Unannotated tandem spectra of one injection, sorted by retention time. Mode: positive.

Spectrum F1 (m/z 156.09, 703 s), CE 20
'82.06','110'; '83.06','204'; '93.05','89'
'95.07','119'; '98.98','120'; '110.08','1000'
'111.08','67'; '156.08','84'

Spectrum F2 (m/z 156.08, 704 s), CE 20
'82.06','137'; '83.06','253'; '93.05','100'
'95.06','141'; '98.98','127'; '110.08','1000'
'111.08','62'; '156.08','130'

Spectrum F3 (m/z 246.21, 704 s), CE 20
'88.08','212'; '246.21','1000'

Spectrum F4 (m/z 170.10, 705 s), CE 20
'83.06','188'; '96.07','499'; '97.08','160'
'109.08','282'; '124.09','1000'; '170.10','282'

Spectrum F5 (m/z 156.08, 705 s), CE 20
'82.06','63'; '83.06','223'; '93.05','109'
'95.06','140'; '98.98','69'; '110.08','1000'
'111.08','68'; '116.99','68'; '156.08','97'

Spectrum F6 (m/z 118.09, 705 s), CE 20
'118.09','1000'

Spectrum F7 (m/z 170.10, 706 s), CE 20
'83.06','183'; '96.07','458'; '109.08','212'
'124.09','1000'; '170.10','250'

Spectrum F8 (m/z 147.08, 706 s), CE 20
'84.05','1000'

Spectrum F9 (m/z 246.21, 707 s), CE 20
'88.08','393'; '246.21','1000'

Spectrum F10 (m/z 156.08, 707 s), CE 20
'82.06','98'; '83.06','167'; '93.05','114'
'95.06','78'; '98.98','104'; '110.08','1000'
'111.08','81'; '156.08','122'

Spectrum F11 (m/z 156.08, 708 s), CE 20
'82.06','90'; '83.06','224'; '93.05','146'
'95.07','72'; '98.98','84'; '110.08','1000'
'111.08','91'; '156.08','91'

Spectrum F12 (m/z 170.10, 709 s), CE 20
'83.06','257'; '96.07','414'; '97.08','115'
'109.08','299'; '124.09','1000'; '126.11','105'
'170.10','171'

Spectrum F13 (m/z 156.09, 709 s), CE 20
'82.06','111'; '83.06','318'; '93.05','145'
'95.06','99'; '110.08','1000'; '111.08','58'
'156.08','120'

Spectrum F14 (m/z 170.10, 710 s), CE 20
'83.06','204'; '95.06','138'; '96.07','598'
'109.08','358'; '124.09','1000'; '125.09','112'
'170.10','350'

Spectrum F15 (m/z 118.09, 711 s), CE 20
'118.09','1000'

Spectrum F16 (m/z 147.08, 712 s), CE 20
'84.05','1000'

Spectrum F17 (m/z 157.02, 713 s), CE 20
'81.05','47'; '82.06','92'; '83.06','205'
'93.05','82'; '95.06','81'; '98.98','68'
'110.08','1000'; '111.08','70'

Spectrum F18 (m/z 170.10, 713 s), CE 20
'83.06','240'; '95.06','135'; '96.07','794'
'97.08','126'; '109.08','454'; '124.09','1000'
'170.10','380'

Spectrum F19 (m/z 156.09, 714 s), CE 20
'82.06','94'; '83.06','268'; '93.05','168'
'95.06','88'; '98.98','69'; '110.08','1000'
'111.08','53'; '156.08','137'

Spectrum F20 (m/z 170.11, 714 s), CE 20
'83.06','163'; '95.06','139'; '96.07','622'
'97.08','143'; '109.08','364'; '124.09','1000'
'170.10','387'

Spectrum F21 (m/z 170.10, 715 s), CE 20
'83.06','138'; '95.07','147'; '96.07','860'
'97.08','125'; '109.08','357'; '124.09','1000'
'126.11','109'; '170.10','357'

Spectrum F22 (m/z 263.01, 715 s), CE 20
'119.02','1000'

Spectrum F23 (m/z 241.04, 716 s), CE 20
'74.01','273'; '74.03','546'; '120.02','1000'
'122.03','600'; '151.99','643'; '241.04','241'

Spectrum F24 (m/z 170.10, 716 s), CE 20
'83.06','169'; '95.07','192'; '96.07','657'
'97.08','109'; '109.08','359'; '124.09','1000'
'126.11','140'; '170.10','326'

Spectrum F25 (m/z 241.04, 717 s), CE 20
'74.01','507'; '74.03','958'; '120.02','984'
'122.03','572'; '151.99','1000'; '241.04','225'

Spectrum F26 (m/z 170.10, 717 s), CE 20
'81.05','195'; '83.06','211'; '95.06','217'
'96.07','783'; '97.08','232'; '109.08','428'
'124.09','1000'; '126.11','115'; '170.10','411'

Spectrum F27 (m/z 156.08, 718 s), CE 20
'82.06','110'; '83.06','230'; '93.05','156'
'95.06','80'; '110.08','1000'; '111.08','69'
'156.08','80'

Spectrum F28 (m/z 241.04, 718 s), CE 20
'74.01','321'; '74.03','689'; '120.02','1000'
'122.03','361'; '151.99','740'; '241.04','201'

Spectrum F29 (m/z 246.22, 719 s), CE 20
'88.08','187'; '228.20','173'; '246.21','1000'

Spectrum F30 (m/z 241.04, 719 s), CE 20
'74.01','296'; '74.03','774'; '120.02','1000'
'122.03','444'; '151.99','551'; '241.04','221'

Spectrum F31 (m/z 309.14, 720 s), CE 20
'110.08','857'; '156.08','965'; '273.12','1000'

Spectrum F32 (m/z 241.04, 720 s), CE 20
'74.01','308'; '74.03','733'; '120.02','1000'
'122.03','381'; '151.99','588'; '241.04','148'

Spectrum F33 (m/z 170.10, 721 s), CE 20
'68.05','99'; '81.05','107'; '83.06','171'
'95.06','253'; '96.07','745'; '97.08','154'
'109.08','365'; '124.09','1000'; '126.11','129'
'170.10','365'

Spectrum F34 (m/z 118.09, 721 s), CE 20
'118.09','1000'

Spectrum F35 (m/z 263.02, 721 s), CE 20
'263.02','1000'

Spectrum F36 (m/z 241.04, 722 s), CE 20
'74.01','269'; '74.03','572'; '120.02','1000'
'122.03','409'; '151.99','664'; '153.99','46'
'241.04','145'

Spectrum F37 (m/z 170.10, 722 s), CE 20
'83.06','129'; '95.06','219'; '96.07','1000'
'97.08','170'; '109.08','439'; '124.09','941'
'126.11','118'; '170.10','533'

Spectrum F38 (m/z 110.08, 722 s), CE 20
'83.06','1000'

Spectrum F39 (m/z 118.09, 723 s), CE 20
'72.08','297'; '118.09','1000'

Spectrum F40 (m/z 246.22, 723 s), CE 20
'88.08','257'; '246.21','1000'

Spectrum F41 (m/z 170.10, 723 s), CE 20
'83.06','205'; '95.06','280'; '96.07','955'
'97.08','100'; '109.08','410'; '124.09','1000'
'126.11','138'; '170.10','532'

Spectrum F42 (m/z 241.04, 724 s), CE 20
'74.01','340'; '74.03','745'; '92.02','87'
'120.02','1000'; '122.01','61'; '122.03','367'
'151.99','625'; '152.99','60'; '153.98','67'
'241.04','201'

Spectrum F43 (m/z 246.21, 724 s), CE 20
'70.07','321'; '88.08','248'; '106.09','262'
'246.21','1000'

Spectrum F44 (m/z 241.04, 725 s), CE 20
'74.01','348'; '74.03','943'; '120.02','1000'
'122.03','412'; '151.99','828'; '153.99','91'
'195.03','74'; '241.04','174'

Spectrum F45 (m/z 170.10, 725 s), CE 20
'81.05','103'; '83.06','238'; '95.06','273'
'96.07','915'; '97.08','156'; '109.08','409'
'124.09','1000'; '125.10','88'; '126.11','152'
'170.10','562'

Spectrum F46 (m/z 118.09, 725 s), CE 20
'118.09','1000'

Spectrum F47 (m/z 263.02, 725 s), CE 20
'119.02','1000'

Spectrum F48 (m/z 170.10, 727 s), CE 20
'83.06','169'; '95.06','303'; '96.07','1000'
'97.08','205'; '109.08','415'; '124.09','916'
'125.08','93'; '126.11','112'; '170.10','491'

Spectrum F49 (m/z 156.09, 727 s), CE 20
'68.05','40'; '82.06','97'; '83.06','240'
'93.05','124'; '95.07','83'; '110.08','1000'
'111.08','88'; '156.08','106'

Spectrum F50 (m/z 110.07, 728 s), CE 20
'83.06','1000'

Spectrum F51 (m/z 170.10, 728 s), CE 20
'81.05','92'; '83.06','279'; '95.06','247'
'96.07','1000'; '97.08','219'; '109.08','457'
'124.09','851'; '125.08','118'; '126.11','232'
'170.10','520'

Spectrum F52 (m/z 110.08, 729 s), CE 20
'82.06','1000'

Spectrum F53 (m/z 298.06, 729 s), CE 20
'122.03','668'; '130.06','818'; '177.04','1000'
'298.06','649'

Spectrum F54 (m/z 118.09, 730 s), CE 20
'118.09','1000'

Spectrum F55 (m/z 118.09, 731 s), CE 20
'118.09','1000'

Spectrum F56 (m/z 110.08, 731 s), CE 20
'83.07','1000'

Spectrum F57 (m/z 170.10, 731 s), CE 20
'83.07','154'; '95.06','323'; '96.07','1000'
'97.08','192'; '109.08','444'; '124.09','854'
'125.08','82'; '126.11','216'; '170.10','370'

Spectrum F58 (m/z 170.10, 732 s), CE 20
'68.05','94'; '83.06','156'; '95.06','264'
'96.07','1000'; '97.08','194'; '109.08','391'
'124.09','590'; '125.08','66'; '126.11','214'
'170.10','445'

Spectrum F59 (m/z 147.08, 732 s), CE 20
'84.05','1000'; '130.05','644'

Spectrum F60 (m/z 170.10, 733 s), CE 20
'68.05','105'; '81.05','76'; '83.06','223'
'95.07','183'; '96.07','1000'; '97.08','240'
'109.08','311'; '124.09','694'; '125.08','76'
'126.11','214'; '170.10','426'

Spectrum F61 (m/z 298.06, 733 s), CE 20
'122.03','937'; '130.06','698'; '177.04','1000'

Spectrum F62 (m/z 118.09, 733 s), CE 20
'118.09','1000'

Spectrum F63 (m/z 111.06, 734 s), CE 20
'82.06','744'; '83.06','1000'

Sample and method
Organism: Homo sapiens
Acquired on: Bruker Impact II QqTOF
Study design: Serum metabolomics of adults with NAFLD-related cirrhosis, grouped as compensated or decompensated at baseline. The study asks whether serum metabolic signatures support gut microbial signatures of hepatic decompensation.
Clinical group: compensated NAFLD-related cirrhosis
Method: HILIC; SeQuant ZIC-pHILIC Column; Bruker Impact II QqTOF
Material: serum
This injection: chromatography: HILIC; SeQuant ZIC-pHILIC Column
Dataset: Cirrhosis-related metabolomics study
Repository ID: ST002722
